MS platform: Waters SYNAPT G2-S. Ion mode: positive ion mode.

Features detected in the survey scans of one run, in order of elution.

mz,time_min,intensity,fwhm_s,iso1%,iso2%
97.987,5.35,1.1e2,5,-,-
309.921,5.35,1.1e2,4,-,-
229.130,5.35,1.1e2,3,-,-
214.911,5.35,1.8e2,5,-,-
124.951,5.35,1.4e2,3,-,-
183.107,5.36,2.3e2,3,-,-
213.878,5.36,1.9e2,7,-,-
275.874,5.37,2.2e2,3,-,-
152.050,5.37,1.9e2,5,-,-
142.955,5.37,1.8e2,3,-,-
246.850,5.37,1.8e2,7,-,-
216.088,5.37,9.9e1,3,-,-
140.988,5.37,8.3e1,4,-,-
108.956,5.38,3.1e2,5,-,-
197.891,5.38,1.3e2,2,-,-
234.849,5.38,9.2e1,3,-,-
241.872,5.38,3.7e2,4,-,-
291.847,5.38,1.2e2,6,-,-
136.056,5.39,3.7e2,8,-,-
173.041,5.39,1.4e2,8,-,-
98.967,5.39,2.1e2,5,-,-
139.958,5.39,1.9e2,9,-,-
158.079,5.39,1.4e2,5,-,-
138.982,5.39,1.2e2,5,-,-
189.012,5.39,1.1e2,3,-,-
277.089,5.40,2.1e2,3,-,-
188.929,5.40,1.6e2,8,-,-
269.897,5.40,1.2e2,7,-,-
92.962,5.40,9.2e1,5,-,-
131.960,5.40,8.9e1,3,-,-
242.872,5.41,2.0e2,6,-,-
145.029,5.41,1.9e2,4,-,-
138.956,5.41,1.8e2,7,-,-
97.955,5.41,1.3e2,3,-,-
136.105,5.41,6.6e1,6,-,-
231.110,5.42,1.6e2,5,-,-
197.897,5.42,1.2e2,4,-,-
214.907,5.42,2.9e2,11,-,-
239.137,5.42,2.9e2,5,-,-
133.079,5.42,1.7e2,11,-,-
97.957,5.42,1.6e2,9,-,-
262.848,5.42,1.5e2,5,-,-
279.849,5.42,9.1e1,3,-,-
112.047,5.42,9.0e1,5,-,-
125.980,5.45,2.5e2,5,-,-
262.123,5.45,1.7e2,10,-,-
103.951,5.45,1.6e2,6,-,-
131.997,5.45,1.6e2,5,-,-
152.050,5.45,1.5e2,9,-,-
133.921,5.45,9.7e1,5,-,-
290.843,5.47,1.4e2,4,-,-
55.932,5.47,1.0e2,1,-,-
179.982,5.47,2.4e2,3,-,-
169.897,5.47,1.1e2,7,-,-
104.004,5.48,4.3e2,13,-,-
182.954,5.48,3.4e2,7,-,-
258.870,5.48,1.5e2,2,-,-
140.953,5.48,1.3e2,7,-,-
307.845,5.48,2.0e2,3,-,-
154.960,5.48,1.4e2,3,-,-
124.950,5.48,1.4e2,5,-,-
109.964,5.48,9.5e1,2,-,-
114.965,5.49,2.8e2,4,-,-
215.079,5.49,1.7e2,6,-,-
196.903,5.49,1.3e2,2,-,-
142.954,5.49,1.2e2,2,-,-
144.074,5.50,3.1e2,4,-,-
247.880,5.50,3.0e2,14,-,-
111.086,5.50,1.5e2,4,-,-
140.062,5.50,1.4e2,2,-,-
207.974,5.50,1.4e2,4,-,-
74.934,5.50,7.9e1,1,-,-
279.850,5.50,2.1e2,5,-,-
262.845,5.50,2.0e2,12,-,-
225.099,5.50,2.2e2,4,-,-
186.947,5.50,1.6e2,3,-,-
210.922,5.50,1.6e2,2,-,-
246.850,5.51,2.1e2,5,-,-
128.965,5.51,1.8e2,7,-,-
624.101,5.51,2.2e2,4,-,-
134.936,5.51,1.5e2,1,-,-
242.870,5.51,9.6e1,5,-,-
258.874,5.51,4.8e2,3,-,-
275.874,5.51,2.4e2,7,-,-
110.955,5.51,2.1e2,3,-,-
105.950,5.51,1.7e2,4,-,-
150.908,5.52,1.8e2,3,-,-
143.951,5.52,1.2e2,2,-,-
113.935,5.52,1.1e2,6,-,-
138.960,5.53,2.7e2,6,-,-
136.057,5.53,2.3e2,6,-,-
231.109,5.53,2.3e2,3,-,-
191.925,5.53,1.9e2,8,-,-
215.116,5.53,1.8e2,3,-,-
229.094,5.53,7.8e1,2,-,-
197.119,5.54,2.2e2,9,-,-
156.883,5.54,1.1e2,8,-,-
149.901,5.54,1.0e2,3,-,-
157.995,5.54,9.3e1,5,-,-
156.954,5.54,3.1e2,6,-,-
112.045,5.54,1.4e2,3,-,-
331.829,5.54,9.2e1,4,-,-
115.958,5.55,3.4e2,4,-,-
188.928,5.55,2.0e2,6,-,-
187.914,5.55,1.4e2,20,-,-
624.611,5.55,1.2e2,2,-,-
290.846,5.55,7.8e1,2,-,-
108.956,5.55,3.4e2,1,-,-
181.978,5.55,2.4e2,4,-,-
197.892,5.55,1.8e2,6,-,-
100.928,5.55,1.7e2,3,-,-
192.920,5.55,1.5e2,2,-,-
428.011,5.55,1.1e2,3,-,-
133.921,5.55,1.1e2,5,-,-
143.975,5.55,7.8e1,3,-,-
213.878,5.58,2.5e2,9,-,-
410.998,5.58,2.2e2,10,-,-
163.030,5.58,1.1e2,4,-,-
177.117,5.58,8.8e1,3,-,-
168.945,5.58,1.1e2,3,-,-
70.939,5.58,9.9e1,4,-,-
141.928,5.58,9.8e1,4,-,-
301.061,5.59,2.8e2,4,-,-
192.931,5.59,2.1e2,6,-,-
196.904,5.59,2.0e2,2,-,-
136.915,5.59,1.5e2,5,-,-
179.979,5.59,7.2e1,2,-,-
135.985,5.59,1.9e2,3,-,-
183.091,5.61,1.3e2,3,-,-
186.916,5.61,1.2e2,4,-,-
159.091,5.61,1.0e2,3,-,-
121.965,5.61,7.6e1,4,-,-
624.106,5.61,1.8e2,5,-,-
413.246,5.61,2.0e2,3,-,-
303.870,5.61,1.4e2,5,-,-
215.080,5.61,1.3e2,4,-,-
112.964,5.61,1.1e2,3,-,-
199.173,5.61,1.1e2,7,-,-
791.315,5.61,9.2e1,3,-,-
130.002,5.62,2.0e2,8,-,-
138.965,5.62,1.6e2,28,-,-
219.043,5.63,4.2e2,9,-,-
115.959,5.63,3.2e2,3,-,-
201.877,5.63,2.7e2,15,-,-
231.110,5.63,2.6e2,9,-,-
138.982,5.63,1.9e2,9,-,-
140.062,5.63,1.7e2,7,-,-
161.004,5.63,2.3e2,8,-,-
101.961,5.63,1.3e2,5,-,-
151.916,5.64,2.3e2,4,-,-
245.882,5.64,2.2e2,7,-,-
168.945,5.64,1.6e2,3,-,-
97.986,5.64,8.8e1,5,-,-
187.084,5.64,8.8e1,6,-,-
71.926,5.64,2.2e2,3,-,-
262.843,5.64,1.9e2,5,-,-
179.982,5.64,1.1e2,4,-,-
236.926,5.67,4.9e2,5,-,-
230.878,5.67,4.0e2,3,-,-
225.097,5.67,2.5e2,7,-,-
116.970,5.67,1.9e2,10,-,-
152.049,5.67,1.7e2,6,-,-
177.119,5.67,1.5e2,8,-,-
275.875,5.68,2.0e2,11,-,-
166.951,5.68,1.9e2,4,-,-
392.796,5.68,1.2e2,6,-,-
87.941,5.68,1.1e2,11,-,-
182.952,5.68,3.4e2,14,-,-
246.849,5.68,1.9e2,6,-,-
213.912,5.68,1.3e2,7,-,-
305.141,5.70,4.8e2,13,-,-
185.883,5.70,1.0e2,5,-,-
121.966,5.70,1.6e2,6,-,-
429.220,5.70,1.4e2,3,-,-
109.963,5.70,1.4e2,8,-,-
371.020,5.70,8.0e1,3,-,-
194.109,5.71,3.6e2,3,-,-
165.904,5.71,1.3e2,6,-,-
247.880,5.72,2.9e2,11,-,-
413.245,5.72,2.7e2,5,-,-
117.954,5.72,2.1e2,7,-,-
156.953,5.72,1.9e2,6,-,-
209.972,5.72,1.1e2,12,-,-
309.922,5.73,1.7e2,4,-,-
130.002,5.73,1.3e2,5,-,-
291.850,5.73,8.8e1,5,-,-
624.604,5.73,1.7e2,14,-,-
280.078,5.74,2.4e2,3,-,-
213.878,5.74,2.3e2,4,-,-
161.087,5.74,1.4e2,8,-,-
187.914,5.74,8.6e1,6,-,-
301.061,5.75,3.2e2,3,-,-
201.100,5.75,2.9e2,3,-,-
258.873,5.76,3.5e2,5,-,-
225.099,5.76,2.0e2,6,-,-
169.898,5.76,1.8e2,11,-,-
196.904,5.76,2.2e2,5,-,-
197.896,5.76,1.6e2,3,-,-
261.113,5.76,1.4e2,2,-,-
260.924,5.76,1.1e2,4,-,-
159.093,5.77,1.2e2,5,-,-
173.070,5.78,4.3e2,4,-,-
136.055,5.78,3.8e2,8,-,-
114.086,5.78,2.8e2,9,-,-
279.850,5.78,2.1e2,3,-,-
262.845,5.78,2.1e2,5,-,-
186.947,5.78,1.6e2,13,-,-
331.830,5.78,1.2e2,4,-,-
101.960,5.78,1.0e2,7,-,-
90.972,5.78,8.3e1,2,-,-
230.879,5.79,4.5e2,11,-,-
283.163,5.79,3.2e2,10,-,-
111.963,5.79,2.8e2,3,-,-
118.081,5.79,1.9e2,16,-,-
347.799,5.79,1.3e2,5,-,-
321.115,5.79,1.2e2,8,-,-
179.983,5.79,2.2e2,7,-,-
246.850,5.79,2.1e2,8,-,-
124.951,5.79,1.7e2,18,-,-
105.029,5.79,1.7e2,11,-,-
197.120,5.79,1.5e2,5,-,-
151.916,5.79,1.4e2,2,-,-
215.115,5.80,3.0e2,7,-,-
145.028,5.80,2.6e2,3,-,-
141.929,5.80,1.4e2,2,-,-
161.088,5.80,1.3e2,8,-,-
188.931,5.80,1.3e2,4,-,-
102.950,5.81,1.2e2,6,-,-
74.933,5.81,1.1e2,9,-,-
688.125,5.81,9.0e1,5,-,-
144.975,5.81,8.4e1,4,-,-
136.106,5.81,8.3e1,6,-,-
87.940,5.82,1.7e2,7,-,-
348.868,5.82,1.5e2,4,-,-
231.109,5.83,4.2e2,5,-,-
187.916,5.83,1.6e2,6,-,-
185.914,5.83,1.3e2,6,-,-
122.054,5.83,1.3e2,4,-,-
201.102,5.83,1.2e2,6,-,-
371.020,5.83,1.1e2,7,-,-
193.907,5.84,2.4e2,9,-,-
262.843,5.84,2.3e2,10,-,-
247.878,5.85,3.0e2,4,-,-
149.016,5.85,1.9e2,17,-,-
150.120,5.85,1.6e2,7,-,-
213.881,5.85,1.5e2,4,-,-
211.084,5.85,1.5e2,7,-,-
347.799,5.85,1.4e2,6,-,-
95.969,5.85,1.3e2,12,-,-
186.913,5.85,9.7e1,5,-,-
149.899,5.88,2.2e2,7,-,-
395.656,5.88,1.8e2,6,-,-
188.926,5.88,1.6e2,4,-,-
157.995,5.88,1.4e2,6,-,-
232.879,5.88,9.2e1,7,-,-
194.109,5.89,3.2e2,21,-,-
624.100,5.89,2.5e2,7,-,-
173.041,5.89,1.3e2,7,-,-
145.923,5.90,3.2e2,13,-,-
183.103,5.90,2.9e2,7,-,-
181.976,5.90,2.0e2,6,-,-
115.973,5.90,1.4e2,4,-,-
55.932,5.90,1.2e2,17,-,-
177.950,5.90,9.8e1,5,-,-
250.888,5.90,8.9e1,4,-,-
212.871,5.91,9.4e1,7,-,-
140.061,5.92,3.2e2,3,-,-
229.093,5.92,2.1e2,10,-,-
225.900,5.92,1.4e2,3,-,-
191.924,5.93,2.2e2,6,-,-
219.888,5.93,2.0e2,6,-,-
151.915,5.93,2.0e2,3,-,-
208.938,5.93,1.5e2,6,-,-
100.928,5.93,1.2e2,5,-,-
143.033,5.93,1.1e2,7,-,-
616.617,5.94,9.3e1,6,-,-
186.913,5.94,7.8e1,5,-,-
275.874,5.95,3.0e2,10,-,-
118.081,5.95,2.6e2,3,-,-
196.903,5.95,1.9e2,8,-,-
150.907,5.95,1.7e2,11,-,-
413.245,5.96,1.9e2,7,-,-
97.956,5.96,1.7e2,12,-,-
140.989,5.96,9.1e1,4,-,-
112.046,5.97,1.6e2,6,-,-
136.925,5.97,4.4e2,3,-,-
349.165,5.97,2.8e2,13,-,-
125.980,5.97,2.4e2,11,-,-
128.965,5.97,1.6e2,7,-,-
207.977,5.97,9.8e1,3,-,-
245.886,5.97,7.6e1,4,-,-
327.186,5.98,3.8e2,14,27,-
187.914,5.98,1.8e2,3,-,-
161.090,5.98,1.7e2,3,-,-
88.977,5.98,1.0e2,4,-,-
110.955,5.99,1.9e2,2,-,-
201.100,5.99,1.8e2,8,-,-
290.843,5.99,1.8e2,21,-,-
183.107,5.99,1.8e2,5,-,-
142.957,5.99,1.7e2,5,-,-
258.870,5.99,1.4e2,3,-,-
197.119,5.99,1.3e2,8,-,-
191.927,6.00,4.3e2,6,-,-
94.961,6.00,3.4e2,7,-,-
217.849,6.01,2.8e2,3,-,-
295.824,6.01,1.9e2,5,-,-
348.052,6.02,2.5e2,7,-,-
133.080,6.02,1.3e2,5,-,-
223.894,6.02,1.2e2,4,-,-
218.920,6.02,2.9e2,3,-,-
230.876,6.02,2.8e2,14,-,-
301.061,6.02,2.6e2,9,-,-
133.921,6.02,1.6e2,6,-,-
303.870,6.02,1.5e2,8,-,-
193.908,6.02,1.1e2,15,-,-
200.137,6.02,1.0e2,7,-,-
225.097,6.02,8.6e1,6,-,-
247.876,6.03,3.6e2,4,-,-
392.792,6.03,2.0e2,5,-,-
112.961,6.03,1.7e2,4,-,-
140.063,6.03,1.6e2,5,-,-
169.898,6.03,1.5e2,8,-,-
429.218,6.03,1.3e2,13,-,-
234.849,6.03,1.2e2,11,-,-
790.301,6.03,9.7e1,7,-,-
214.907,6.05,4.1e2,7,-,-
262.845,6.05,2.2e2,10,-,-
114.959,6.05,1.9e2,28,-,-
149.018,6.05,1.8e2,7,-,-
209.970,6.05,1.4e2,14,-,-
393.989,6.05,8.4e1,6,-,-
98.981,6.05,1.5e2,13,-,-
185.913,6.08,1.9e2,7,-,-
209.930,6.08,1.7e2,12,-,-
101.959,6.08,1.6e2,5,-,-
98.965,6.10,1.6e2,6,-,-
171.140,6.11,4.1e2,4,-,-
104.004,6.11,4.1e2,20,-,-
179.982,6.11,2.3e2,5,-,-
213.877,6.11,2.0e2,6,-,-
110.956,6.11,1.9e2,8,-,-
191.923,6.11,1.7e2,5,-,-
177.119,6.11,1.3e2,4,-,-
144.074,6.11,1.3e2,7,-,-
229.094,6.11,9.7e1,6,-,-
156.883,6.11,8.1e1,8,-,-
173.070,6.13,3.3e2,6,-,-
365.138,6.13,1.9e2,14,-,-
131.924,6.13,1.8e2,23,-,-
218.097,6.13,1.3e2,5,-,-
688.119,6.13,1.1e2,9,-,-
261.119,6.14,3.3e2,6,-,-
111.963,6.14,3.3e2,3,-,-
138.964,6.14,2.4e2,10,-,-
151.915,6.14,1.9e2,12,-,-
133.080,6.14,1.8e2,3,-,-
275.876,6.14,1.8e2,3,-,-
131.961,6.14,1.8e2,6,-,-
95.969,6.14,1.5e2,17,-,-
114.086,6.14,2.6e2,7,-,-
126.966,6.14,1.1e2,9,-,-
225.100,6.14,9.4e1,3,-,-
223.896,6.15,3.4e2,3,-,-
138.957,6.15,2.4e2,4,-,-
149.015,6.15,1.9e2,15,-,-
149.899,6.15,1.5e2,11,-,-
145.948,6.15,1.1e2,4,-,-
177.949,6.15,8.0e1,4,-,-
230.880,6.16,3.4e2,4,-,-
156.954,6.16,2.9e2,4,-,-
301.062,6.16,2.5e2,5,-,-
103.951,6.16,1.4e2,20,-,-
307.846,6.17,2.4e2,5,-,-
207.975,6.17,1.5e2,3,-,-
117.954,6.17,1.5e2,19,-,-
192.920,6.17,1.3e2,18,-,-
247.883,6.17,1.1e2,4,-,-
187.116,6.17,9.9e1,7,-,-
275.874,6.17,3.7e2,2,-,-
156.034,6.17,3.0e2,8,-,-
71.926,6.17,2.4e2,4,-,-
348.053,6.17,1.3e2,11,-,-
250.888,6.17,1.1e2,4,-,-
245.880,6.17,1.1e2,11,-,-
113.935,6.17,1.0e2,11,-,-
279.850,6.18,2.1e2,9,-,-
186.915,6.18,1.6e2,4,-,-
624.105,6.19,1.6e2,2,-,-
201.100,6.19,1.4e2,6,-,-
182.183,6.19,9.3e1,13,-,-
174.177,6.21,3.1e2,8,-,-
219.044,6.21,2.8e2,6,-,-
140.063,6.21,1.7e2,5,-,-
214.101,6.22,1.4e2,16,-,-
100.952,6.23,4.4e2,16,-,-
231.109,6.23,4.0e2,3,-,-
114.965,6.23,2.5e2,11,-,-
149.018,6.23,2.0e2,10,-,-
188.928,6.23,1.9e2,7,-,-
223.898,6.23,1.6e2,9,-,-
